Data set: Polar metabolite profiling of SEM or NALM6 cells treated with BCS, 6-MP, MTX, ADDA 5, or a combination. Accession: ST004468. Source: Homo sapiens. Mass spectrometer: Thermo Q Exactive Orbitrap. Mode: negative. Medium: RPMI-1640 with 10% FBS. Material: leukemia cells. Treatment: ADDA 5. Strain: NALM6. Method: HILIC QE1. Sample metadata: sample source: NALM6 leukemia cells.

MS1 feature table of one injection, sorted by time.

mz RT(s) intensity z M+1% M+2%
340.014 183 1.9e6 - - -
98.743 183 1.9e6 - - -
189.992 183 1.9e6 - - -
255.063 183 1.9e6 - - -
258.000 183 1.8e6 - - -
302.967 183 1.8e6 - - -
124.987 183 1.8e6 - - -
98.991 183 1.7e6 - - -
84.975 183 1.7e6 - - -
185.987 183 1.5e6 - - -
187.948 183 1.5e6 - - -
287.998 183 1.4e6 - - -
364.992 183 1.3e6 - - -
394.924 183 1.2e6 - - -
460.961 183 1.2e6 - - -
412.958 183 1.1e6 - - -
155.963 183 1.1e6 - - -
257.870 183 1.1e6 - - -
414.920 183 1.1e6 - - -
211.073 183 1.1e6 - - -
367.981 183 9.9e5 - - -
129.020 183 9.8e5 - - -
231.955 183 9.8e5 - - -
183.971 183 9.4e5 - - -
94.996 183 9.3e5 - - -
198.986 183 9.1e5 - - -
111.990 183 8.8e5 - - -
243.990 183 8.6e5 - - -
139.023 183 8.4e5 - - -
137.978 183 8.1e5 - - -
137.007 183 8.1e5 - - -
395.180 183 8.0e5 - - -
293.953 183 7.5e5 - - -
244.008 183 6.4e5 - - -
436.046 183 5.8e5 - - -
370.036 183 5.2e5 - - -
290.980 184 3.4e6 - - -
231.983 184 5.4e6 1 8 -
228.013 184 4.3e6 - - -
230.982 184 3.2e6 - - -
228.979 184 1.6e6 - - -
234.970 184 1.2e6 - - -
259.970 184 8.2e5 - - -
333.043 184 6.0e5 - - -
291.008 184 5.8e5 - - -
261.663 188 8.4e5 - - -
258.000 189 5.6e6 - - -
625.950 189 4.8e6 1 25 -
291.957 189 4.5e6 - - -
153.993 189 4.2e6 - - -
141.955 189 3.9e6 - - -
321.985 189 3.7e6 - - -
261.966 189 3.1e6 - - -
492.933 189 2.8e6 - - -
87.884 189 2.7e6 - - -
260.969 189 2.5e6 - - -
430.929 189 2.3e6 - - -
84.976 189 2.3e6 - - -
151.051 189 2.2e6 - - -
398.956 189 1.8e6 - - -
230.995 189 1.4e6 - - -
232.986 189 1.3e6 - - -
283.265 189 1.2e6 - - -
105.021 189 1.1e6 - - -
231.955 189 1.1e6 - - -
416.948 189 1.1e6 - - -
395.177 189 8.9e5 - - -
323.981 189 7.3e5 - - -
290.980 190 3.8e6 - - -
258.093 190 2.0e6 - - -
138.002 190 6.4e6 - - -
123.057 190 5.9e6 - - -
167.989 190 5.9e6 - - -
200.956 190 4.8e6 - - -
153.007 190 4.7e6 - - -
121.041 190 4.1e6 - - -
167.005 190 3.9e6 - - -
108.975 190 2.9e6 - - -
123.986 190 2.8e6 - - -
138.968 190 2.7e6 - - -
174.002 190 2.3e6 - - -
140.990 190 1.8e6 - - -
91.728 190 1.6e6 - - -
221.982 190 1.2e6 - - -
201.997 190 9.9e5 - - -
165.997 190 9.4e5 - - -
275.014 190 7.6e5 - - -
257.964 192 5.4e6 - - -
229.977 192 4.7e6 - - -
120.999 192 2.9e6 - - -
229.998 192 7.5e5 - - -
302.015 192 7.2e5 - - -
259.970 194 1.7e6 - - -
246.975 194 1.4e6 - - -
243.991 194 8.7e5 - - -
257.948 194 6.7e5 - - -
247.968 194 6.7e5 - - -
305.979 195 7.3e5 - - -
257.959 195 4.4e6 - - -
277.944 195 4.4e6 - - -
228.997 195 4.0e6 - - -
234.985 195 3.1e6 - - -
201.021 195 3.0e6 - - -
123.994 195 2.9e6 - - -
246.985 195 2.8e6 - - -
126.986 195 2.8e6 - - -
258.999 195 2.7e6 - - -
139.985 195 2.7e6 - - -
258.008 195 2.6e6 - - -
138.992 195 2.5e6 - - -
205.974 195 2.4e6 - - -
128.964 195 2.1e6 - - -
144.959 195 2.1e6 - - -
307.004 195 1.9e6 - - -
148.994 195 1.9e6 - - -
226.009 195 1.8e6 - - -
189.979 195 1.8e6 - - -
258.012 195 1.7e6 - - -
178.992 195 1.6e6 - - -
147.015 195 1.5e6 - - -
178.051 195 1.4e6 - - -
221.982 195 1.4e6 - - -
124.012 195 1.3e6 - - -
242.005 195 1.3e6 - - -
290.957 195 1.2e6 - - -
255.063 195 1.2e6 - - -
258.096 195 1.2e6 - - -
241.975 195 1.1e6 - - -
320.973 195 1.1e6 - - -
218.974 195 1.1e6 - - -
161.036 195 1.0e6 - - -
122.025 195 9.5e5 - - -
383.952 195 8.9e5 - - -
261.949 195 8.7e5 - - -
258.036 195 8.1e5 - - -
287.998 195 7.0e5 - - -
308.960 195 6.7e5 - - -
286.972 195 6.0e5 - - -
154.997 197 1.8e6 - - -
168.046 197 1.3e6 - - -
184.023 198 2.4e6 - - -
218.990 198 1.8e6 - - -
286.973 198 9.4e5 - - -
278.999 198 8.9e5 - - -
321.965 198 8.1e5 - - -
382.948 202 5.1e6 - - -
458.910 202 5.0e6 - - -
258.092 202 4.8e6 - - -
290.980 202 4.2e6 - - -
260.969 202 4.2e6 - - -
154.981 202 3.8e6 - - -
520.964 202 3.3e6 - - -
307.002 202 3.2e6 - - -
258.998 202 3.1e6 - - -
261.966 202 3.0e6 - - -
492.933 202 2.6e6 - - -
429.936 202 2.6e6 - - -
394.916 202 2.5e6 - - -
262.984 202 2.4e6 - - -
258.024 202 2.2e6 - - -
257.944 202 2.0e6 - - -
309.993 202 1.8e6 - - -
257.936 202 1.7e6 - - -
367.972 202 1.4e6 - - -
128.035 202 1.4e6 - - -
416.947 203 1.1e6 - - -
244.008 203 8.8e5 - - -
383.967 203 5.5e5 - - -
255.675 204 4.0e5 - - -
261.949 205 2.6e6 - - -
364.992 205 2.2e6 - - -
274.001 205 1.8e6 - - -
339.961 205 1.0e6 - - -
290.957 205 7.0e5 - - -
303.007 205 6.9e5 - - -
380.986 205 6.3e5 - - -
185.969 206 6.1e6 - - -
197.977 206 5.0e6 - - -
257.960 206 4.5e6 - - -
257.956 206 4.5e6 - - -
235.978 206 4.1e6 - - -
306.967 206 4.0e6 - - -
307.004 206 4.0e6 - - -
202.987 206 3.8e6 - - -
154.996 206 3.8e6 - - -
98.743 206 3.8e6 - - -
186.957 206 3.5e6 - - -
306.971 206 3.3e6 - - -
258.012 206 2.9e6 - - -
94.981 206 2.8e6 - - -
226.010 206 2.5e6 - - -
277.990 206 2.5e6 - - -
258.033 206 2.0e6 - - -
263.972 206 1.9e6 - - -
307.010 206 1.8e6 - - -
237.977 206 1.5e6 - - -
302.015 206 1.1e6 - - -
310.987 206 5.3e5 - - -
395.023 207 1.4e6 - - -
576.770 207 5.0e5 - - -
197.481 208 4.9e6 - - -
167.994 208 2.9e6 - - -
111.009 208 1.9e6 - - -
154.994 208 1.9e6 - - -
277.944 210 5.4e6 - - -
335.017 210 5.2e6 - - -
134.007 210 4.6e6 - - -
233.977 210 3.5e6 - - -
352.981 210 3.4e6 - - -
257.873 210 3.3e6 - - -
258.095 210 3.1e6 - - -
226.010 210 3.1e6 - - -
294.961 210 3.0e6 - - -
170.010 210 2.8e6 - - -
366.970 210 2.8e6 - - -
153.989 210 2.5e6 - - -
394.924 210 2.3e6 - - -
243.991 210 2.1e6 - - -
91.728 210 2.1e6 - - -
322.981 210 2.1e6 - - -
395.015 210 2.0e6 - - -
258.020 210 1.4e6 - - -
246.970 210 1.4e6 - - -
242.005 210 1.3e6 - - -
812.921 211 2.8e6 - - -
257.952 211 2.7e6 - - -
87.996 211 2.4e6 - - -
395.175 211 2.4e6 - - -
229.998 211 1.7e6 - - -
275.014 211 1.5e6 - - -
230.004 211 1.1e6 - - -
302.967 211 9.7e5 - - -
306.951 211 9.7e5 - - -
244.008 211 8.3e5 - - -
380.987 213 8.7e5 - - -
164.989 214 4.6e6 - - -
201.997 214 2.3e6 - - -
170.980 214 2.2e6 - - -
394.924 214 1.9e6 - - -
261.949 214 1.6e6 - - -
293.969 214 1.4e6 - - -
246.970 214 1.2e6 - - -
177.979 216 4.8e6 - - -
207.983 216 4.6e6 - - -
134.007 216 4.6e6 - - -
200.013 216 2.3e6 - - -
258.011 216 1.8e6 - - -
221.982 216 1.5e6 - - -
416.947 217 5.7e5 - - -
258.004 217 6.3e6 - - -
394.931 217 5.9e6 - - -
208.974 217 4.2e6 - - -
201.021 217 4.2e6 - - -
188.984 217 4.0e6 - - -
124.987 217 3.8e6 - - -
173.007 217 3.1e6 - - -
192.979 217 2.6e6 - - -
306.962 217 1.7e6 - - -
310.977 217 1.6e6 - - -
230.995 217 1.3e6 - - -
395.008 219 3.1e6 - - -
214.987 219 5.8e6 - - -
234.970 219 5.0e6 - - -
257.870 219 5.0e6 - - -
205.974 219 4.7e6 - - -
174.002 219 4.6e6 - - -
256.975 219 4.5e6 - - -
197.977 219 4.5e6 - - -
225.997 219 4.0e6 - - -
212.018 219 3.3e6 - - -
243.985 219 3.2e6 - - -
263.972 219 2.6e6 - - -
219.982 219 2.3e6 - - -
394.759 219 2.2e6 - - -
241.974 219 1.9e6 - - -
217.982 219 1.9e6 - - -
109.983 219 1.9e6 - - -
185.965 219 1.7e6 - - -
244.007 219 1.5e6 - - -
257.960 221 4.8e6 - - -
257.956 221 3.6e6 - - -
218.990 221 2.8e6 - - -
260.003 221 1.3e6 - - -
168.046 222 2.7e6 - - -
189.979 222 2.4e6 - - -
286.972 222 1.9e6 - - -
429.936 222 8.5e5 - - -
294.961 222 8.0e5 - - -
258.631 223 4.5e5 - - -
167.005 224 3.4e6 - - -
364.992 224 1.7e6 - - -
410.961 227 6.5e6 - - -
627.947 227 1.7e6 - - -
307.000 228 1.9e6 - - -
261.662 228 1.7e6 - - -
398.968 229 5.5e6 - - -
490.203 229 2.2e6 - - -
230.995 229 1.8e6 - - -
229.999 229 1.7e6 - - -
261.669 230 2.3e6 - - -
307.010 230 2.0e6 - - -
260.969 230 5.4e6 - - -
257.871 230 5.2e6 - - -
259.970 230 4.2e6 - - -
126.986 230 3.5e6 - - -
228.951 230 3.4e6 - - -
233.977 230 3.3e6 - - -
258.999 230 2.8e6 - - -
257.936 230 2.1e6 - - -
259.963 230 2.0e6 - - -
395.181 230 1.8e6 - - -
257.947 230 1.6e6 - - -
259.966 230 1.5e6 - - -
262.978 230 1.4e6 - - -
229.959 232 6.4e6 - - -
278.984 232 5.8e6 - - -
306.967 232 5.3e6 - - -
177.979 232 5.1e6 - - -
307.004 232 5.0e6 - - -
220.974 232 2.9e6 - - -
310.977 232 2.0e6 - - -
302.015 232 1.9e6 - - -
309.993 232 1.6e6 - - -
243.991 232 1.5e6 - - -
258.021 232 1.5e6 - - -
155.976 233 5.0e6 - - -
258.090 233 4.6e6 - - -
174.002 233 4.1e6 - - -
207.983 233 4.0e6 - - -
168.046 233 3.3e6 - - -
164.018 233 3.0e6 - - -
228.008 233 2.7e6 - - -
154.003 233 2.6e6 - - -
178.987 233 1.7e6 - - -
191.971 233 1.2e6 - - -
277.944 235 5.9e6 - - -
234.985 235 5.2e6 - - -
243.985 235 3.2e6 - - -
812.921 235 3.2e6 - - -
200.013 235 2.8e6 - - -
229.016 235 2.6e6 - - -
92.998 235 2.2e6 - - -
141.985 235 2.0e6 - - -
366.971 235 1.8e6 - - -
246.985 237 4.6e6 - - -
184.023 237 3.1e6 - - -
91.728 237 2.7e6 - - -
167.005 237 2.7e6 - - -
234.970 238 5.3e6 - - -
258.008 238 4.7e6 - - -
232.993 238 4.7e6 - - -
205.974 238 4.6e6 - - -
226.010 238 3.9e6 - - -
236.969 238 3.6e6 - - -
218.990 238 3.5e6 - - -
94.996 238 2.7e6 - - -
247.978 238 2.4e6 - - -
201.997 238 2.2e6 - - -
395.015 238 2.0e6 - - -
206.990 240 5.2e6 - - -
201.021 240 4.4e6 - - -
198.002 240 4.3e6 - - -
138.991 240 3.6e6 - - -
219.982 240 2.7e6 - - -
306.962 240 2.3e6 - - -
257.940 240 2.2e6 - - -
230.004 240 2.2e6 - - -
286.972 240 1.8e6 - - -
229.999 240 1.7e6 - - -
153.987 240 1.7e6 - - -
98.743 241 5.5e6 - - -
178.987 241 2.6e6 - - -
262.984 241 2.3e6 - - -
84.975 241 2.3e6 - - -
91.728 241 2.2e6 - - -
214.987 243 5.5e6 - - -
208.974 243 5.1e6 - - -
138.980 243 4.7e6 - - -
188.984 243 4.4e6 - - -
202.987 243 3.8e6 - - -
176.984 243 2.9e6 - - -
139.023 243 2.3e6 - - -
258.024 243 2.1e6 - - -
138.968 243 1.9e6 - - -
246.970 243 1.7e6 - - -
111.991 243 1.6e6 - - -
395.023 243 1.6e6 - - -
275.014 243 1.4e6 - - -
306.967 244 4.7e6 - - -
241.975 244 2.3e6 - - -
394.916 244 2.2e6 - - -
338.958 244 1.2e6 - - -
258.632 244 4.8e5 - - -
173.007 244 3.6e6 - - -
306.971 244 3.6e6 - - -
120.999 244 3.3e6 - - -
212.018 244 3.2e6 - - -
124.987 244 2.9e6 - - -
189.979 244 2.9e6 - - -
259.963 244 2.5e6 - - -
